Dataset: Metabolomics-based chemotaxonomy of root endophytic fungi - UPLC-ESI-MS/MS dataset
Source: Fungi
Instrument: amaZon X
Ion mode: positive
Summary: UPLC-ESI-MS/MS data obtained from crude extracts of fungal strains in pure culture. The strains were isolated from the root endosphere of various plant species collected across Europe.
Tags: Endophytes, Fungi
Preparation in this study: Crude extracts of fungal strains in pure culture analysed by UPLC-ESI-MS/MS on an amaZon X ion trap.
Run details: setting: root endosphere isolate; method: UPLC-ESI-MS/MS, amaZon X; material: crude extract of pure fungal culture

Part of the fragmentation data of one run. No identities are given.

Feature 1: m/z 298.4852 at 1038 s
281.041	27
280.150	100
279.123	36
270.336	19
269.241	18
255.298	32
250.924	33
243.901	15
235.073	29
226.897	21
224.990	15
199.959	25
199.084	17
179.965	18

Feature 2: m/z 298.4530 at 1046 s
280.204	100
279.881	27
279.747	79
279.178	31
269.147	28
263.709	22
253.138	52
235.104	49
225.022	16
198.865	27
183.990	14
180.045	58
148.085	17
114.135	22

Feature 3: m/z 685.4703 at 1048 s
683.417	19
668.617	8
667.610	38
666.599	83
649.599	6
641.257	9
640.211	11
431.003	27
430.032	44
429.015	100
358.918	7
356.018	6
355.040	28
268.929	7

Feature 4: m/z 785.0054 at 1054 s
781.439	100
779.579	55
772.116	41
767.267	46
762.557	70
760.172	44
736.344	59
708.030	50
602.690	41
601.491	69
597.429	46
502.286	48
487.181	52
295.303	52

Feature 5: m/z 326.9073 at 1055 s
304.297	4
303.949	4
299.240	5
289.147	7
288.150	4
265.084	4
254.090	7
252.022	5
245.022	10
232.981	10
187.180	16
186.232	100
158.972	5
126.138	4

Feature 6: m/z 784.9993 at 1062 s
777.932	51
771.702	52
765.109	51
762.611	43
761.207	54
755.929	54
730.897	45
721.312	53
522.243	52
504.305	61
503.269	45
502.260	100
487.142	45
413.092	66

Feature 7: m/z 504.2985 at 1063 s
502.314	5
489.244	3
487.294	5
486.099	5
484.301	4
459.007	5
457.185	3
446.218	24
445.243	100
444.211	3
443.206	15
309.255	10
265.292	6
162.991	7

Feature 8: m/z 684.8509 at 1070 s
668.592	8
667.596	47
666.618	100
649.609	4
648.536	10
630.578	2
431.055	4
430.010	9
429.047	22
356.027	2
355.013	6
282.249	3

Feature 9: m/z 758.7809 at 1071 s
756.788	56
756.469	79
749.049	57
742.718	62
742.241	51
741.314	74
740.458	60
739.642	51
739.150	62
738.492	100
734.417	62
730.130	52
716.603	53
502.904	78

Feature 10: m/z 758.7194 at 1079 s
757.042	46
750.742	37
739.433	69
737.740	69
735.454	70
734.742	50
734.304	42
730.141	95
727.161	50
723.199	37
718.233	39
657.738	42
429.080	100
315.116	38

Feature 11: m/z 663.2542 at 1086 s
647.369	19
644.918	8
615.507	7
608.267	44
607.846	8
607.304	100
552.292	27
551.270	79
550.169	8
549.286	16
544.353	12
543.317	28
495.235	18
336.122	16

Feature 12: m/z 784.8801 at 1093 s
777.774	28
766.174	33
761.400	27
759.188	25
758.307	24
757.849	24
744.720	33
736.415	27
686.586	34
685.508	100
605.430	23
560.898	25
512.235	33
511.311	31

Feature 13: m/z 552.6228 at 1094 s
524.030	8
523.735	9
523.317	14
493.734	8
493.180	13
491.933	10
490.909	10
474.572	9
472.674	8
471.666	12
455.204	10
362.868	11
361.888	100
359.901	17

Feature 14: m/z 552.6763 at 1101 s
552.681	25
523.712	12
523.240	16
493.892	11
493.409	13
492.166	14
491.161	10
490.866	12
490.340	8
473.255	10
472.815	7
362.892	21
361.886	100
359.887	13

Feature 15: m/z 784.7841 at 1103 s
774.586	35
767.476	21
754.869	22
736.915	22
725.274	24
723.774	36
709.412	25
685.479	100
684.475	24
683.423	29
664.682	24
593.952	42
511.255	25
504.397	25

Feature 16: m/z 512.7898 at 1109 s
505.845	55
504.841	53
495.273	50
494.308	67
493.934	62
493.293	55
491.902	72
491.684	85
487.297	55
486.148	59
485.670	83
485.244	73
484.677	100
455.212	90

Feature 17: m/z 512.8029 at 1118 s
504.526	79
494.985	67
494.274	90
492.976	100
492.302	72
491.873	78
489.553	64
488.191	69
487.596	83
485.999	71
485.501	96
485.121	70
484.696	77
471.650	77

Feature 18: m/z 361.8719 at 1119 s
345.829	13
343.909	17
338.130	29
336.999	21
336.276	14
334.889	16
317.887	19
315.791	14
313.173	18
289.899	96
287.047	18
261.966	59
199.938	100
171.960	41

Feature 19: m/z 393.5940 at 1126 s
390.702	15
387.063	15
378.104	22
377.337	36
376.298	64
352.218	19
335.207	18
334.072	15
269.206	24
268.119	100
265.265	21
197.091	20
149.060	15
134.092	15

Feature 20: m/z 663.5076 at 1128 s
648.301	21
647.357	50
638.706	20
619.089	10
618.622	9
617.673	14
608.325	80
607.311	98
552.486	13
552.228	19
551.294	100
549.273	11
495.244	26
472.835	11

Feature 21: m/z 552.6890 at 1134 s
523.799	23
523.239	17
496.808	11
493.246	19
492.955	11
492.513	13
491.787	12
491.389	23
490.792	11
490.304	14
473.484	13
362.930	13
361.874	100
359.915	15

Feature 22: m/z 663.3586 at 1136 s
647.292	33
629.947	18
618.486	10
617.667	15
616.702	12
608.317	42
607.236	94
605.431	11
552.378	32
551.278	100
550.695	15
525.742	11
495.226	30
336.125	14

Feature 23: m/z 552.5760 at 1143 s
537.037	32
529.150	38
524.855	37
520.522	33
513.013	49
503.670	34
498.604	29
494.257	62
493.296	42
492.792	74
476.686	35
361.855	100
306.117	47
249.084	34

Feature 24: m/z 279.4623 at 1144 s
276.834	3
261.165	5
252.772	4
252.154	6
248.096	3
231.061	3
219.127	5
182.060	17
180.062	100
153.022	14
148.154	8
138.147	5
120.064	5
117.147	4

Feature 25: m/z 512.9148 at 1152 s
508.570	43
504.203	53
503.596	67
496.345	47
495.437	41
493.594	44
493.326	39
492.304	100
488.352	54
486.777	53
485.066	45
475.783	49
474.838	56
466.689	50

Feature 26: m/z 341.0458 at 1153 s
324.299	72
322.178	26
285.335	73
283.210	100
265.282	91
247.303	66
245.053	85
243.240	53
185.084	52
167.116	53
159.210	35
149.178	39
126.147	86
109.146	28

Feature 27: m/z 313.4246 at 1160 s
302.772	70
299.022	45
283.944	44
280.178	81
271.147	50
270.147	64
257.244	100
239.022	52
231.240	44
227.148	84
211.116	38
175.178	38
167.022	49
135.022	48

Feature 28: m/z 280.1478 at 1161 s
276.803	5
263.217	10
261.204	5
247.867	5
245.095	4
191.035	4
183.103	5
182.024	3
181.072	14
180.080	100
153.061	4
147.927	7
143.053	3
120.076	4
